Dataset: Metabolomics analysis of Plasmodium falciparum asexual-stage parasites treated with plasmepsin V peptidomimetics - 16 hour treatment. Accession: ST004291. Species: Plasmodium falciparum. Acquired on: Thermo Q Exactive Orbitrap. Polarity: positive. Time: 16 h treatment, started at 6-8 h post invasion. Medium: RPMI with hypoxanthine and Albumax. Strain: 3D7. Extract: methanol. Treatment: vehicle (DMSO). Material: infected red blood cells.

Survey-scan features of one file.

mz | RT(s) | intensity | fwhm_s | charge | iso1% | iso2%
706.339 | 8 | 3.5e4 | 6 | - | - | -
812.301 | 10 | 3.5e4 | 10 | - | - | -
592.799 | 11 | 5.9e4 | 23 | - | - | -
832.813 | 18 | 3.3e4 | 19 | - | - | -
340.302 | 20 | 6.5e4 | 52 | - | - | -
864.783 | 20 | 6.3e4 | 9 | - | - | -
780.800 | 20 | 5.4e4 | 29 | - | - | -
1167.735 | 20 | 3.5e4 | 14 | - | - | -
352.754 | 22 | 3.5e4 | 16 | - | - | -
199.169 | 23 | 4.4e4 | 11 | - | - | -
1053.759 | 23 | 4.0e4 | 9 | - | - | -
539.847 | 23 | 3.8e4 | 9 | - | - | -
749.800 | 23 | 3.5e4 | 5 | - | - | -
464.835 | 24 | 5.6e4 | 10 | - | - | -
1116.732 | 24 | 5.3e4 | 20 | - | - | -
340.192 | 24 | 4.5e4 | 7 | - | - | -
128.962 | 27 | 4.3e4 | 30 | - | - | -
453.410 | 28 | 5.5e4 | 18 | - | - | -
833.781 | 28 | 4.8e4 | 7 | - | - | -
207.124 | 28 | 4.5e4 | 8 | - | - | -
340.225 | 29 | 5.8e4 | 31 | - | - | -
1074.737 | 29 | 5.6e4 | 36 | - | - | -
916.294 | 30 | 3.6e4 | 25 | - | - | -
927.285 | 32 | 4.4e4 | 28 | - | - | -
128.968 | 33 | 3.6e4 | 10 | - | - | -
465.885 | 34 | 3.4e4 | 11 | - | - | -
236.922 | 35 | 3.9e4 | 6 | - | - | -
118.086 | 36 | 4.2e4 | 16 | - | - | -
1011.763 | 36 | 4.0e4 | 6 | - | - | -
128.971 | 37 | 4.2e4 | 7 | - | - | -
497.855 | 38 | 5.7e4 | 6 | - | - | -
319.903 | 38 | 3.5e4 | 12 | - | - | -
979.764 | 42 | 9.3e4 | 7 | - | - | -
675.337 | 42 | 3.7e4 | 10 | - | - | -
517.865 | 43 | 4.8e4 | 6 | - | - | -
1022.255 | 44 | 3.7e4 | 5 | - | - | -
1004.092 | 44 | 3.4e4 | 11 | - | - | -
128.935 | 45 | 4.7e4 | 4 | - | - | -
844.772 | 45 | 4.0e4 | 14 | - | - | -
435.855 | 46 | 4.7e4 | 8 | - | - | -
128.968 | 46 | 3.5e4 | 8 | - | - | -
128.943 | 48 | 4.7e4 | 9 | - | - | -
1231.709 | 48 | 3.4e4 | 12 | - | - | -
581.837 | 49 | 4.0e4 | 11 | - | - | -
132.964 | 50 | 3.4e4 | 6 | - | - | -
227.199 | 51 | 5.3e4 | 16 | - | - | -
128.963 | 51 | 5.2e4 | 23 | - | - | -
675.337 | 51 | 4.4e4 | 17 | - | - | -
969.779 | 52 | 5.2e4 | 4 | - | - | -
193.143 | 52 | 3.5e4 | 7 | - | - | -
340.225 | 53 | 6.0e4 | 5 | - | - | -
495.882 | 55 | 5.3e4 | 15 | - | - | -
265.179 | 55 | 3.7e4 | 4 | - | - | -
1125.747 | 56 | 4.4e4 | 9 | - | - | -
128.943 | 56 | 3.9e4 | 11 | - | - | -
1000.273 | 56 | 3.4e4 | 7 | - | - | -
833.783 | 57 | 3.4e4 | 8 | - | - | -
874.302 | 58 | 4.0e4 | 11 | - | - | -
1167.738 | 59 | 4.5e4 | 6 | - | - | -
475.873 | 60 | 5.0e4 | 10 | - | - | -
319.903 | 61 | 3.7e4 | 7 | - | - | -
340.225 | 62 | 5.3e4 | 18 | - | - | -
128.963 | 62 | 5.0e4 | 12 | - | - | -
499.828 | 63 | 3.7e4 | 9 | - | - | -
453.277 | 66 | 5.0e4 | 16 | - | - | -
1158.719 | 67 | 5.5e4 | 10 | - | - | -
464.834 | 68 | 4.2e4 | 9 | - | - | -
528.855 | 69 | 4.1e4 | 40 | - | - | -
843.801 | 69 | 3.8e4 | 11 | - | - | -
343.306 | 70 | 5.0e4 | 19 | - | - | -
622.356 | 70 | 4.5e4 | 20 | - | - | -
559.856 | 72 | 7.2e4 | 15 | - | - | -
1262.709 | 72 | 4.7e4 | 5 | - | - | -
128.962 | 73 | 4.4e4 | 15 | - | - | -
1022.257 | 73 | 3.8e4 | 6 | - | - | -
948.766 | 74 | 6.6e4 | 18 | - | - | -
128.935 | 74 | 4.6e4 | 5 | - | - | -
453.448 | 74 | 3.4e4 | 7 | - | - | -
759.318 | 75 | 4.7e4 | 8 | - | - | -
782.774 | 77 | 4.9e4 | 11 | - | - | -
665.818 | 77 | 4.4e4 | 17 | - | - | -
389.811 | 77 | 3.5e4 | 20 | - | - | -
833.782 | 78 | 4.8e4 | 12 | - | - | -
700.625 | 78 | 3.4e4 | 12 | - | - | -
885.293 | 79 | 4.6e4 | 21 | - | - | -
226.180 | 79 | 3.4e4 | 15 | - | - | -
185.042 | 80 | 5.0e4 | 7 | - | - | -
780.798 | 80 | 4.3e4 | 14 | - | - | -
760.791 | 81 | 5.1e4 | 46 | - | - | -
1125.746 | 81 | 4.4e4 | 11 | - | - | -
227.199 | 83 | 4.6e4 | 10 | - | - | -
927.783 | 83 | 4.5e4 | 31 | - | - | -
453.409 | 85 | 5.0e4 | 11 | - | - | -
1147.730 | 85 | 4.9e4 | 8 | - | - | -
1200.714 | 86 | 5.3e4 | 14 | - | - | -
348.772 | 86 | 4.4e4 | 9 | - | - | -
748.328 | 86 | 4.2e4 | 10 | - | - | -
723.473 | 86 | 4.1e4 | 13 | 1 | 36 | -
623.828 | 86 | 3.9e4 | 7 | - | - | -
241.154 | 86 | 3.7e4 | 12 | - | - | -
212.033 | 86 | 3.5e4 | 18 | - | - | -
475.873 | 87 | 3.8e4 | 8 | - | - | -
844.773 | 87 | 3.7e4 | 15 | - | - | -
128.970 | 88 | 6.1e4 | 6 | - | - | -
340.328 | 88 | 5.5e4 | 4 | - | - | -
341.885 | 88 | 3.8e4 | 19 | - | - | -
129.102 | 88 | 3.8e4 | 4 | - | - | -
227.130 | 88 | 3.7e4 | 11 | - | - | -
227.152 | 89 | 4.2e4 | 17 | - | - | -
124.087 | 89 | 4.0e4 | 5 | - | - | -
453.277 | 90 | 5.8e4 | 35 | - | - | -
1012.737 | 90 | 4.2e4 | 13 | - | - | -
158.154 | 91 | 3.9e4 | 7 | - | - | -
340.192 | 91 | 3.6e4 | 6 | - | - | -
698.791 | 93 | 6.9e4 | 31 | - | - | -
539.847 | 94 | 4.5e4 | 7 | - | - | -
1053.759 | 94 | 3.8e4 | 10 | - | - | -
128.943 | 95 | 4.6e4 | 53 | - | - | -
1242.700 | 95 | 4.1e4 | 17 | - | - | -
770.311 | 95 | 3.6e4 | 18 | - | - | -
218.110 | 97 | 5.3e4 | 28 | - | - | -
864.783 | 97 | 5.2e4 | 18 | - | - | -
717.329 | 97 | 4.1e4 | 14 | - | - | -
128.934 | 97 | 4.0e4 | 24 | - | - | -
340.179 | 97 | 3.4e4 | 12 | - | - | -
340.327 | 98 | 4.7e4 | 8 | - | - | -
1167.737 | 98 | 4.0e4 | 7 | - | - | -
453.409 | 99 | 4.8e4 | 8 | - | - | -
128.970 | 99 | 4.8e4 | 8 | - | - | -
340.203 | 99 | 3.6e4 | 11 | - | - | -
801.312 | 100 | 5.1e4 | 8 | - | - | -
612.835 | 102 | 8.0e4 | 14 | - | - | -
340.302 | 103 | 6.3e4 | 59 | - | - | -
1231.709 | 104 | 3.9e4 | 36 | - | - | -
696.817 | 107 | 4.9e4 | 53 | - | - | -
1001.746 | 108 | 3.6e4 | 9 | - | - | -
128.937 | 109 | 4.2e4 | 7 | - | - | -
340.190 | 109 | 3.9e4 | 6 | - | - | -
227.138 | 109 | 3.5e4 | 4 | - | - | -
959.756 | 110 | 3.6e4 | 24 | - | - | -
128.960 | 111 | 7.1e4 | 28 | - | - | -
948.766 | 111 | 5.9e4 | 12 | - | - | -
885.293 | 111 | 4.5e4 | 5 | - | - | -
1053.759 | 111 | 4.0e4 | 10 | - | - | -
342.265 | 112 | 3.7e4 | 7 | - | - | -
517.865 | 115 | 5.9e4 | 13 | - | - | -
832.311 | 115 | 4.5e4 | 15 | 2 | 73 | -
173.080 | 115 | 4.3e4 | 29 | - | - | -
340.225 | 116 | 4.2e4 | 12 | - | - | -
381.903 | 117 | 4.2e4 | 15 | - | - | -
185.042 | 117 | 4.1e4 | 13 | - | - | -
1024.762 | 117 | 4.1e4 | 10 | - | - | -
759.821 | 117 | 4.0e4 | 32 | - | - | -
717.830 | 118 | 5.9e4 | 28 | - | - | -
549.868 | 118 | 4.2e4 | 17 | - | - | -
675.338 | 118 | 3.8e4 | 8 | - | - | -
495.882 | 118 | 4.4e4 | 11 | - | - | -
128.963 | 119 | 6.0e4 | 41 | - | - | -
413.288 | 119 | 4.5e4 | 27 | - | - | -
193.143 | 119 | 3.6e4 | 5 | - | - | -
706.339 | 120 | 5.0e4 | 4 | - | - | -
581.837 | 120 | 4.6e4 | 21 | - | - | -
241.154 | 121 | 4.4e4 | 5 | - | - | -
1043.740 | 121 | 3.5e4 | 9 | - | - | -
927.283 | 125 | 4.7e4 | 9 | - | - | -
340.203 | 125 | 3.8e4 | 21 | - | - | -
227.199 | 127 | 4.6e4 | 16 | - | - | -
128.935 | 127 | 3.9e4 | 4 | - | - | -
340.179 | 127 | 3.5e4 | 10 | - | - | -
1004.094 | 128 | 4.1e4 | 6 | - | - | -
896.282 | 128 | 3.4e4 | 19 | - | - | -
1200.717 | 129 | 5.0e4 | 5 | - | - | -
128.943 | 129 | 4.4e4 | 19 | - | - | -
782.774 | 129 | 4.2e4 | 12 | - | - | -
760.790 | 130 | 4.8e4 | 30 | - | - | -
1125.745 | 130 | 4.6e4 | 8 | - | - | -
329.005 | 131 | 4.3e4 | 32 | - | - | -
644.338 | 131 | 3.7e4 | 8 | - | - | -
455.863 | 131 | 3.4e4 | 8 | - | - | -
226.179 | 132 | 3.7e4 | 5 | - | - | -
780.799 | 133 | 5.4e4 | 5 | - | - | -
251.164 | 134 | 7.3e4 | 13 | - | - | -
948.765 | 134 | 5.6e4 | 12 | - | - | -
801.312 | 134 | 5.6e4 | 6 | - | - | -
453.410 | 134 | 5.3e4 | 11 | - | - | -
327.008 | 134 | 5.0e4 | 7 | - | - | -
393.311 | 134 | 5.0e4 | 11 | - | - | -
185.042 | 134 | 4.0e4 | 19 | - | - | -
444.874 | 134 | 3.6e4 | 18 | - | - | -
239.127 | 134 | 3.3e4 | 6 | - | - | -
340.303 | 135 | 6.3e4 | 34 | - | - | -
128.963 | 135 | 5.3e4 | 10 | - | - | -
435.855 | 135 | 5.1e4 | 11 | - | - | -
592.799 | 136 | 6.9e4 | 25 | - | - | -
250.161 | 136 | 3.8e4 | 18 | - | - | -
1011.267 | 137 | 6.4e4 | 6 | - | - | -
128.972 | 141 | 5.9e4 | 4 | - | - | -
413.288 | 141 | 5.6e4 | 14 | - | - | -
343.306 | 141 | 4.7e4 | 18 | - | - | -
304.248 | 141 | 3.4e4 | 7 | - | - | -
